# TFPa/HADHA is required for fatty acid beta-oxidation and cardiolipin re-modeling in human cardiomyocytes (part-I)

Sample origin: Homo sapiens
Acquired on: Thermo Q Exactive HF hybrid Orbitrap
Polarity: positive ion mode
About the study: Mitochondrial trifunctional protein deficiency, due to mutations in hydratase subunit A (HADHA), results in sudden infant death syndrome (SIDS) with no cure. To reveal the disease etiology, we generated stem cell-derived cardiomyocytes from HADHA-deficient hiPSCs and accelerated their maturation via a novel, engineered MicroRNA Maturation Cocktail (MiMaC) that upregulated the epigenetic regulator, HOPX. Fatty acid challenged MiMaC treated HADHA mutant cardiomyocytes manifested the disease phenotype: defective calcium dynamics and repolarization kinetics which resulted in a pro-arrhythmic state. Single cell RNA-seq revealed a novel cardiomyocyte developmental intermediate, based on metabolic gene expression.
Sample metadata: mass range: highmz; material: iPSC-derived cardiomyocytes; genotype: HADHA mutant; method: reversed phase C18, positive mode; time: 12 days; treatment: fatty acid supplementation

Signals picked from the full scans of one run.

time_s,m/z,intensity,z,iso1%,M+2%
148,1318.662,9.6e6,1,77,32
148,1290.633,9.6e6,1,79,29
148,1295.587,4.9e6,1,78,29
148,1273.606,2.7e6,1,74,28
148,1931.886,1.8e6,1,127,72
148,1296.088,1.3e6,1,42,5
148,1291.134,1.2e6,1,44,-
148,1360.710,1.2e6,1,83,38
148,1307.124,9.5e5,2,159,-
148,1613.737,7.7e5,2,159,-
148,1304.647,7.7e5,2,161,-
254,1568.042,1.0e6,1,94,53
256,1265.735,1.7e6,1,68,29
257,1762.021,7.0e5,1,105,56
257,1740.042,1.9e6,1,102,56
257,1718.060,1.8e6,1,104,56
258,1508.069,2.0e6,1,91,46
258,1458.053,1.4e6,1,87,42
259,1766.057,8.3e5,1,95,53
259,1744.071,8.2e5,1,86,47
261,1770.091,5.3e6,1,106,61
261,1792.072,3.1e6,1,107,57
261,1720.075,1.3e6,1,95,52
261,1787.121,9.3e5,1,102,59
261,1743.060,7.5e5,-,-,-
262,1615.079,1.2e6,1,103,51
262,1553.078,9.6e5,1,88,49
262,1529.078,8.1e5,1,89,52
262,1249.740,1.9e7,1,68,28
262,1227.758,1.3e7,1,69,28
262,1510.085,3.1e6,1,91,46
262,1460.069,2.7e6,1,85,39
262,1209.747,1.0e6,1,67,29
263,1560.101,1.7e6,1,97,-
266,1486.085,7.0e5,1,84,41
267,1275.756,7.3e5,1,67,29
268,1558.084,7.2e5,1,94,-
269,1586.116,2.9e6,1,92,46
269,1562.117,2.8e6,-,-,-
269,1536.101,2.5e6,1,92,46
269,1584.101,8.0e5,1,92,-
269,1608.101,6.8e5,1,102,58
269,1612.134,1.9e6,1,101,53
269,1563.121,2.6e6,1,49,18
269,1513.105,8.3e5,1,48,16
273,1588.132,1.3e6,1,86,-
274,1564.132,2.5e6,1,89,44
274,1203.735,1.7e6,1,68,26
275,1500.096,2.7e6,1,86,46
275,1538.114,1.4e6,-,-,-
277,1478.114,2.0e6,1,107,52
277,1406.143,2.1e8,1,88,41
277,1433.104,4.2e7,1,88,41
277,1459.121,3.5e7,1,88,42
277,1535.154,3.4e6,1,92,44
277,1486.079,2.9e6,1,110,-
277,1467.092,2.2e6,1,72,46
277,1455.089,1.6e6,1,75,44
277,1417.133,1.5e6,2,182,-
277,1405.937,1.2e6,1,106,47
277,1406.347,1.2e6,1,86,-
277,1429.629,1.2e6,1,41,49
277,1757.423,1.1e6,2,186,-
277,1779.911,9.7e5,1,95,-
277,1444.120,7.8e5,1,56,-
277,1419.138,7.8e5,-,-,-
277,1768.418,7.5e5,2,223,-
279,1418.635,1.6e6,-,-,-
279,1770.425,8.4e5,1,59,-
279,1428.123,1.1e7,1,93,40
279,1428.625,2.5e6,-,-,-
279,1453.132,2.4e6,1,87,-
279,1447.121,2.2e6,1,90,51
279,1780.411,1.3e6,1,51,23
279,1384.039,8.0e5,1,98,55
279,1591.144,7.9e5,1,53,-
279,1779.407,7.2e5,-,-,-
280,1485.137,7.4e6,1,79,33
280,1481.103,1.8e6,1,100,-
280,1509.138,3.2e6,1,85,48
280,1507.117,9.8e5,1,81,-
281,1409.105,1.1e7,1,86,41
281,1538.114,3.7e6,1,95,-
281,1562.115,3.2e6,1,91,87
281,1588.131,1.7e6,1,82,72
281,1431.086,1.5e6,1,101,-
281,1612.124,9.0e5,1,87,83
281,1520.097,7.9e5,1,104,84
282,1462.084,1.9e7,1,88,43
282,1512.098,1.2e7,1,92,68
282,1488.099,9.0e6,1,93,46
282,1484.064,1.8e6,1,63,50
282,1470.087,1.7e6,1,93,57
282,1534.079,1.1e6,1,89,96
282,1511.060,7.2e5,-,-,-
282,1434.048,3.2e6,1,76,73
283,1593.094,1.3e6,1,98,56
283,1619.109,7.6e5,1,94,51
283,1412.070,7.9e7,1,85,39
283,1413.164,8.4e5,1,50,11
284,1435.123,5.8e6,1,77,32
284,1482.110,2.4e6,1,98,47
284,1496.105,1.9e6,1,86,49
284,1543.078,1.8e6,1,68,30
284,1542.065,7.0e5,-,-,-
285,1673.085,7.3e6,1,123,79
285,1696.072,3.4e6,1,92,47
285,1649.085,2.2e6,1,88,49
285,1672.079,1.2e6,-,-,-
285,1573.052,9.9e5,1,90,48
285,1695.065,9.7e5,-,-,-
285,1772.104,9.6e5,1,89,-
285,1623.066,7.2e5,1,97,-
286,1438.084,7.9e6,1,90,41
286,1746.087,2.1e6,1,93,51
286,1461.141,1.1e6,1,65,-
286,1508.125,9.8e5,1,96,47
286,1723.100,2.7e6,1,150,-
286,1569.090,7.1e5,1,69,41
287,1796.100,2.7e6,1,110,61
287,1642.084,7.4e5,1,67,-
288,1774.121,3.8e7,1,103,59
288,1791.145,4.8e6,1,109,62
288,1750.119,3.6e6,1,100,59
289,1649.083,4.6e6,1,98,56
290,1669.124,4.9e7,1,98,56
290,1619.108,1.2e7,1,99,-
290,1564.942,1.9e6,1,53,-
290,1691.101,1.1e6,1,89,73
290,1514.889,1.0e6,1,51,-
290,1565.441,9.5e5,2,103,-
290,1800.130,7.0e5,1,99,68
291,1564.132,4.1e8,1,97,-
291,1487.152,7.2e6,1,83,39
291,1563.890,2.6e6,1,95,55
291,1609.062,9.7e5,1,104,55
291,1695.138,2.7e6,1,96,55
292,1514.115,2.0e8,1,95,-
292,1504.073,6.1e6,1,105,-
292,1645.125,5.2e6,-,-,-
292,1564.368,2.8e6,1,100,-
292,1586.107,2.1e6,1,114,-
292,1536.093,1.7e6,1,96,-
292,1564.437,1.0e6,-,-,-
292,1636.086,8.4e5,1,65,-
292,1464.099,3.8e7,1,91,41
292,1594.103,7.4e6,1,142,-
292,1544.085,5.5e6,1,120,87
292,1530.088,5.4e6,1,149,107
292,1454.056,2.7e6,1,98,51
292,1437.133,2.0e6,1,85,30
292,1514.338,1.8e6,1,96,-
292,1699.097,1.7e6,1,100,53
292,1563.119,1.3e6,-,-,-
292,1494.058,1.1e6,1,136,-
292,1591.384,8.5e5,-,-,-
293,1540.131,1.3e8,1,98,51
293,1590.146,9.8e7,1,100,54
293,1480.071,3.5e6,1,146,95
293,1625.078,2.2e6,1,70,41
293,1561.064,1.8e6,-,-,-
293,1520.079,1.8e6,-,-,-
293,1562.092,1.5e6,-,-,-
293,1675.096,1.3e6,1,132,91
293,1575.061,1.2e6,-,-,-
293,1540.356,1.2e6,-,-,-
293,1613.119,9.8e5,-,-,-
293,1535.045,6.9e5,-,-,-
293,1601.076,1.0e6,1,100,62
294,1490.115,6.8e7,1,92,46
294,1616.161,5.9e7,1,102,55
294,1621.118,8.1e6,1,65,31
294,1557.110,4.7e6,1,83,42
294,1556.103,2.2e6,-,-,-
294,1566.378,1.5e6,1,116,56
294,1478.116,8.6e5,1,88,-
295,1566.147,2.4e8,1,100,50
295,1507.095,9.8e6,1,71,36
295,1596.116,8.5e6,1,90,63
295,1570.107,8.4e6,1,144,83
295,1548.107,6.0e6,1,71,-
295,1646.131,4.5e6,1,86,39
295,1521.089,2.3e6,1,95,61
295,1642.177,1.4e6,1,82,46
295,1566.910,1.4e6,-,-,-
295,1949.882,8.7e5,1,91,-
295,1516.132,3.3e8,1,95,47
295,1516.360,2.1e6,1,100,47
295,1588.133,1.5e6,1,112,-
295,1517.430,7.3e5,-,-,-
296,1506.091,4.7e6,-,-,-
296,1515.902,2.1e6,1,100,51
297,1255.788,7.0e6,1,70,28
297,1547.096,4.3e6,-,-,-
297,1538.113,3.9e6,1,97,-
297,1475.151,2.4e6,1,89,43
297,1448.078,1.1e6,1,85,-
298,1542.147,1.1e8,1,96,48
298,1498.085,1.1e7,1,87,-
298,1277.768,1.0e6,1,63,-
299,1533.105,1.8e6,1,65,25
300,1552.043,1.1e6,1,88,-
300,1555.151,7.0e5,-,-,-
300,1568.162,1.4e8,1,96,49
300,1524.100,3.3e7,1,95,48
300,1594.171,8.9e6,-,-,-
300,1618.178,8.7e6,1,103,54
300,1528.037,1.7e6,1,111,69
300,1568.397,1.3e6,1,87,-
301,1504.132,9.2e6,1,92,38
301,1480.035,6.8e6,1,90,-
301,1472.067,2.4e6,1,86,74
301,1546.067,2.1e6,-,-,-
301,1559.126,1.3e6,1,77,44
301,1460.065,8.7e5,1,106,70
302,1478.119,1.6e6,1,121,31
302,1673.156,1.3e6,1,102,57
302,1629.095,1.2e6,1,100,53
302,1554.142,7.6e5,-,-,-
302,1506.050,4.9e6,1,96,50
302,1578.058,8.0e5,1,122,-
303,1486.086,7.7e5,1,97,-
304,1655.111,4.9e6,1,101,53
304,1554.053,2.9e6,1,102,-
304,1600.153,2.1e6,1,100,-
304,1456.038,8.2e5,1,97,-
304,1532.072,4.0e7,1,92,45
304,1575.141,5.7e6,-,-,-
304,1514.130,1.1e6,-,-,-
305,1482.053,5.0e6,1,91,50
305,1550.142,6.0e7,1,99,49
305,1512.139,4.5e6,-,-,-
305,1558.088,2.0e6,-,-,-
305,1560.096,1.2e6,-,-,-
306,1514.064,5.1e6,1,114,46
306,1530.152,4.5e6,1,104,-
307,1576.166,1.4e7,1,90,-
307,1558.137,7.7e6,1,93,-
307,1500.105,4.8e6,1,94,45
307,1580.081,3.4e6,1,114,61
307,1604.087,1.5e6,1,126,-
307,1464.039,1.5e6,1,92,40
307,1561.147,1.4e6,-,-,-
307,1622.128,1.2e6,1,81,-
307,1506.077,1.0e6,1,105,-
307,1496.043,8.6e5,1,93,-
307,1538.141,8.4e5,1,133,-
307,1607.102,8.0e5,-,-,-
307,1598.132,2.3e6,1,87,-
307,1562.069,1.7e6,1,95,46
308,1540.097,1.1e6,1,98,-
308,1530.052,9.2e5,1,91,-
309,1628.104,2.8e6,1,97,65
309,1652.108,2.0e6,1,101,62
309,1209.783,1.5e6,1,69,32
309,1235.799,9.4e5,1,77,31
309,1490.056,7.3e5,1,95,54
309,1602.184,1.0e7,1,102,-
309,1595.182,7.3e6,1,50,19
309,1584.172,5.5e6,1,100,52
309,1620.195,4.9e6,1,101,50
309,1556.080,4.3e6,1,100,-
309,1484.063,2.1e6,1,91,39
309,1624.148,1.6e6,1,99,-
309,1566.125,1.1e6,-,-,-
309,1588.083,1.1e6,1,95,69
309,1608.146,9.1e5,-,-,-
311,1560.175,6.1e6,1,98,-
311,1534.153,4.6e6,1,99,-
311,1517.077,1.0e6,-,-,-
311,1536.173,1.1e7,1,88,44
311,1553.168,9.5e6,1,54,-
311,1510.157,9.1e6,1,91,48
311,1527.144,3.7e6,1,57,-
311,1484.135,1.9e6,1,96,78
311,1501.134,7.3e5,-,-,-
313,1628.199,9.0e5,1,101,-
313,1562.186,6.2e6,1,94,54
313,1587.188,1.1e6,-,-,-
313,1703.129,1.1e6,1,112,68
313,1540.181,9.7e5,-,-,-
314,1588.202,8.0e6,1,92,53
314,1499.190,5.4e6,1,94,44
314,1473.172,2.5e6,1,85,64
314,1261.814,2.4e6,1,73,33
314,1778.152,1.6e6,1,105,65
314,1654.217,1.4e6,1,90,49
314,1804.167,1.1e6,1,117,56
314,1523.189,1.1e6,1,83,-
314,1498.146,1.0e6,-,-,-
314,1670.208,9.0e5,1,89,48
314,1729.142,9.0e5,1,82,44
314,1683.176,8.9e5,1,125,55
314,1655.109,7.6e5,1,85,82
314,1644.192,7.5e5,-,-,-
314,1642.155,6.8e5,1,99,-
314,1449.168,9.1e5,1,88,50
315,1462.203,1.7e7,1,97,44
315,1525.204,1.7e7,1,92,48
315,1578.182,1.2e7,1,94,51
315,1489.167,1.3e6,1,85,45
315,1504.188,1.1e6,-,-,-
315,1699.171,1.1e6,1,94,59
315,1630.209,8.1e5,1,74,43
315,1541.198,2.5e7,1,96,48
315,1604.198,1.7e7,1,97,52
315,1515.183,1.2e7,1,93,44
315,1613.099,1.1e7,1,101,51
315,1568.161,4.6e6,1,95,-
315,1639.115,3.0e6,1,107,59
315,1492.108,2.0e6,1,108,54
315,1477.101,9.7e5,1,97,46
315,1496.108,9.1e5,-,-,-
315,1482.078,7.5e5,1,86,-
315,1645.197,7.2e5,1,153,-
316,1455.125,3.9e7,1,90,44
316,1620.192,1.9e7,1,104,55
316,1594.177,1.7e7,1,99,52
316,1518.122,1.1e7,-,-,-
316,1490.058,2.7e6,1,92,-
316,1466.061,2.4e6,1,106,-
316,1555.184,2.4e6,1,48,-
316,1539.077,1.7e6,-,-,-
316,1563.079,1.3e6,-,-,-
316,1534.120,4.7e7,1,97,49
316,1508.105,2.1e7,1,95,47
316,1471.034,1.0e6,1,54,-
316,1448.838,9.3e5,-,-,-
316,1558.113,9.1e5,1,83,-
317,1448.048,1.5e8,1,93,43
317,1528.167,4.8e6,1,87,48
317,1448.261,9.5e5,1,97,-
317,1517.093,6.7e5,-,-,-
317,1465.167,1.2e7,1,97,45
318,1544.162,5.4e7,1,95,50
318,1518.146,2.5e7,1,94,-
318,1522.153,1.1e6,-,-,-
318,1540.082,9.8e5,-,-,-
318,1458.090,1.5e8,1,91,44
318,1474.062,3.8e7,1,92,44
318,1564.094,1.6e7,1,87,44
318,1560.136,6.1e6,1,82,51
318,1478.159,4.3e6,1,107,50
318,1480.063,1.4e6,1,62,-
318,1516.068,1.4e6,-,-,-
319,1468.132,3.3e8,1,88,44
319,1575.139,7.6e6,-,-,-
319,1468.346,2.4e6,-,-,-
319,1577.146,1.4e6,-,-,-
319,1589.097,8.9e5,-,-,-
319,1680.141,8.9e5,-,-,-
320,1484.105,1.2e8,1,94,45
320,1574.133,7.5e6,-,-,-
320,1576.143,3.9e6,-,-,-
320,1504.160,3.5e6,1,66,35
320,1543.091,1.4e6,-,-,-
320,1506.075,1.3e6,1,69,-
320,1468.409,1.1e6,-,-,-
320,1681.144,1.1e6,1,43,-
320,1484.321,1.1e6,-,-,-
320,1563.146,1.0e6,-,-,-
320,1548.115,7.6e5,1,126,-
321,1500.078,4.5e7,1,94,45
321,1570.178,1.9e7,1,95,49
321,1590.109,1.2e7,1,96,49
321,1586.152,3.4e6,1,104,54
321,1615.114,3.2e6,1,87,62
321,1494.147,2.2e8,1,90,45
321,1596.193,9.5e6,1,106,62
321,1529.167,4.2e6,1,77,38
321,1494.369,1.3e6,1,101,-
321,1491.190,1.2e6,-,-,-
321,1532.101,1.0e6,1,123,-
321,1434.084,8.0e5,-,-,-
322,1510.121,1.2e8,1,95,48
322,1625.157,2.0e6,1,107,51
322,1517.204,9.8e5,-,-,-
322,1935.929,9.3e5,-,-,-
323,1600.150,8.7e6,1,90,-
323,1450.301,8.2e5,-,-,-
323,1451.235,7.8e5,-,-,-
323,1896.427,7.8e5,-,-,-
323,1900.458,1.9e6,1,99,-
323,1900.950,1.9e6,-,-,-
323,1911.433,1.2e6,-,-,-
324,1521.346,4.6e6,-,-,-
324,1521.463,2.3e6,-,-,-
324,1531.651,9.1e5,2,169,-
324,1910.416,8.4e5,2,161,-
325,1520.164,1.3e9,1,93,46
325,1550.133,6.6e7,1,100,51
325,1461.107,1.0e7,1,45,23
325,1519.933,8.3e6,1,90,49
325,1520.396,8.0e6,1,84,39
325,1543.142,3.4e6,-,-,-
325,1519.868,2.8e6,-,-,-
325,1929.922,1.8e6,2,176,-
325,1555.183,1.8e6,-,-,-
325,1915.434,1.5e6,1,144,-
325,1477.105,1.5e6,-,-,-
